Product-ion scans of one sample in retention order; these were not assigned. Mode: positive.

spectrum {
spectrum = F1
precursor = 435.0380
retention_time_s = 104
Product m/z	int
418.0531	126
417.0381	426
389.9783	187
377.0090	999
362.0348	225
346.9913	229
321.0264	291
321.0120	464
317.0120	168
227.9467	155
}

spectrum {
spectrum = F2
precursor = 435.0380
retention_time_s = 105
Product m/z	int
417.0336	521
409.2375	186
384.0038	181
377.0329	181
377.0080	999
349.0137	242
321.0152	636
293.0264	218
243.0259	218
141.9911	205
}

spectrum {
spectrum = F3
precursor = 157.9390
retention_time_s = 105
Product m/z	int
156.0393	323
142.9086	285
124.8914	308
116.9762	570
112.0383	383
106.9919	390
105.0701	308
102.0525	338
98.9621	706
90.0694	999
}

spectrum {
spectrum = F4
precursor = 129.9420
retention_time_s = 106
Product m/z	int
112.0405	999
90.0523	92
86.0146	164
}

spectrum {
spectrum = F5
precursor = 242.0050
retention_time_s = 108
Product m/z	int
228.1215	302
227.0604	349
227.0278	766
226.0210	599
204.9560	293
186.1650	358
156.0238	999
142.9015	362
140.9899	279
125.0218	367
}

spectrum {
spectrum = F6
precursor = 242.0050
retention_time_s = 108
Product m/z	int
226.0235	544
225.0696	489
207.9882	999
204.9460	443
200.0152	486
183.9356	405
182.9592	266
156.0274	662
145.0288	384
143.9335	312
}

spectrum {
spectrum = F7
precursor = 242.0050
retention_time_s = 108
Product m/z	int
225.0397	409
201.9915	446
201.0029	282
183.9412	292
183.9245	286
181.0413	483
174.0366	314
158.0186	930
156.0223	286
142.9068	999
}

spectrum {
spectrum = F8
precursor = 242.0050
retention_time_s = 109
Product m/z	int
227.0352	876
226.0350	398
217.1326	999
202.0276	445
200.0106	710
184.0167	539
183.9294	600
183.0260	372
180.0645	387
156.0196	590
}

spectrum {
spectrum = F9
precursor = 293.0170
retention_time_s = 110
Product m/z	int
276.0482	89
275.0514	999
264.0632	93
253.0084	148
236.0719	139
219.0605	99
201.0516	100
161.9203	323
124.0160	109
83.0162	173
}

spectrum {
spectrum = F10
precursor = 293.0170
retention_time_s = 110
Product m/z	int
276.0585	457
275.0554	999
274.0623	377
264.0549	346
257.0408	262
253.0004	296
194.9823	377
161.9205	215
160.9546	382
136.0698	236
}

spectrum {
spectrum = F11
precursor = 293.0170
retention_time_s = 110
Product m/z	int
275.0492	999
264.0595	270
253.0015	245
236.0685	308
233.9024	291
204.9467	226
191.0355	464
189.9104	277
161.9198	235
156.9059	443
}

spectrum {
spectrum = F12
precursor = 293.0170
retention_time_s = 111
Product m/z	int
275.0560	999
264.0591	162
253.0322	171
233.9051	187
227.0112	163
224.1033	220
219.0552	159
204.9458	177
189.9104	154
161.9185	161
}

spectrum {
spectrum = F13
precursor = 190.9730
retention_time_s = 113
Product m/z	int
176.0476	616
175.0322	130
174.0328	999
151.0305	109
149.0258	129
138.9523	161
135.0445	161
107.0561	159
88.9818	109
81.9504	102
}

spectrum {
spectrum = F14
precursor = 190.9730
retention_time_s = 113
Product m/z	int
176.0501	999
174.1481	628
174.0302	418
158.0375	465
156.0221	372
149.0250	349
135.0524	601
132.0591	453
131.9585	511
130.0444	474
}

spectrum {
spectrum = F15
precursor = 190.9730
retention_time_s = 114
Product m/z	int
176.0492	469
174.1402	217
174.0328	999
158.0367	308
153.0103	149
151.0266	149
135.0456	265
130.0475	176
130.0396	139
109.9467	132
}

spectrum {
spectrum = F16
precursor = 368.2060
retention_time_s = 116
Product m/z	int
355.0702	166
353.0581	999
328.0551	176
291.9944	159
289.9962	396
282.1250	156
276.0129	200
270.0212	172
182.0487	152
156.9211	149
}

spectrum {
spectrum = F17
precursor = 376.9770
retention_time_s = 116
Product m/z	int
363.0289	528
345.0398	173
345.0165	999
317.0226	577
301.0268	231
290.9804	113
288.9863	124
288.9310	148
276.2105	115
206.7884	131
}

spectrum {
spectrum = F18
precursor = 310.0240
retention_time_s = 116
Product m/z	int
292.0586	475
275.0510	527
274.0513	271
264.0624	922
207.0282	405
191.0313	212
190.0518	172
180.0863	999
180.0428	198
136.0647	427
}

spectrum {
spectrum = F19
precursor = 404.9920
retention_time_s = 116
Product m/z	int
363.0294	276
347.0236	180
346.0423	114
346.0217	148
345.0161	999
335.0317	147
317.0232	273
314.0022	108
301.0330	187
217.0340	120
}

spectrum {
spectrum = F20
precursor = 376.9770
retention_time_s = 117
Product m/z	int
363.0314	98
363.0181	331
361.0104	124
345.0163	999
335.1731	76
335.0463	116
317.0271	307
301.0279	183
289.0309	122
261.0294	108
}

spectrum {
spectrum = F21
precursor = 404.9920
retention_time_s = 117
Product m/z	int
387.0731	118
364.0405	61
363.0312	289
346.0077	88
345.0172	999
319.0332	60
317.0280	96
317.0141	122
304.8425	56
301.0240	141
}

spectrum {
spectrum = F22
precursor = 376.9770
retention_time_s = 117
Product m/z	int
362.0245	102
345.0190	999
337.1786	152
335.1695	287
317.0237	500
306.8966	129
301.0381	114
290.9393	107
263.0232	124
261.0008	141
}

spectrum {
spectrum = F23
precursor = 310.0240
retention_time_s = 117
Product m/z	int
292.0831	185
292.0555	454
275.0559	647
274.0694	406
274.0443	218
264.0630	638
254.9136	217
236.0681	352
180.0882	999
136.0614	646
}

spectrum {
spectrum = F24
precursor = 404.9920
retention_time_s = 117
Product m/z	int
367.0751	117
363.0287	269
346.0227	82
345.0512	227
345.0187	999
321.0187	183
317.0370	92
317.0224	196
301.0301	205
289.0286	93
}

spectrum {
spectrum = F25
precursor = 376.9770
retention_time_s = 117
Product m/z	int
363.0298	135
345.0179	999
341.2340	97
335.1823	83
335.1638	145
330.0594	81
317.0237	328
307.0346	79
289.0302	120
251.8024	74
}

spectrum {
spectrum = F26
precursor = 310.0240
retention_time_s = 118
Product m/z	int
292.0560	447
276.0567	257
275.0525	999
274.0671	538
264.0636	973
236.0674	261
191.0353	510
190.0467	241
180.0873	961
136.0624	737
}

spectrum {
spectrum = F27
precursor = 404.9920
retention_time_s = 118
Product m/z	int
363.0218	553
346.0223	111
345.0189	999
335.0331	84
329.9780	95
321.0176	74
317.0242	240
289.0237	113
286.9898	84
272.0087	105
}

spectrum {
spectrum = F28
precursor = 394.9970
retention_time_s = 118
Product m/z	int
377.0117	999
361.0102	399
345.0161	460
321.0175	807
303.0064	375
293.0281	496
272.8236	385
267.8958	394
149.8784	502
116.9743	464
}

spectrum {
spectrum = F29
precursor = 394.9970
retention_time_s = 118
Product m/z	int
377.0082	999
359.0050	357
321.2066	281
321.0149	616
313.9142	245
294.0174	576
293.0230	356
265.1358	254
247.0170	624
237.0041	236
}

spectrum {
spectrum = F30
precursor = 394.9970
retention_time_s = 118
Product m/z	int
376.9967	603
345.0218	407
344.9966	395
330.9996	259
321.0161	999
303.0052	505
294.0224	267
289.0298	401
245.0372	246
236.1207	363
}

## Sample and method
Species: Lecanicillium psalliotae
Mass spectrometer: Xevo TQ MS
This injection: medium: oats; strain: H35
Project: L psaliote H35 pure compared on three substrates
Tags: Hyperparasite fungi
Repository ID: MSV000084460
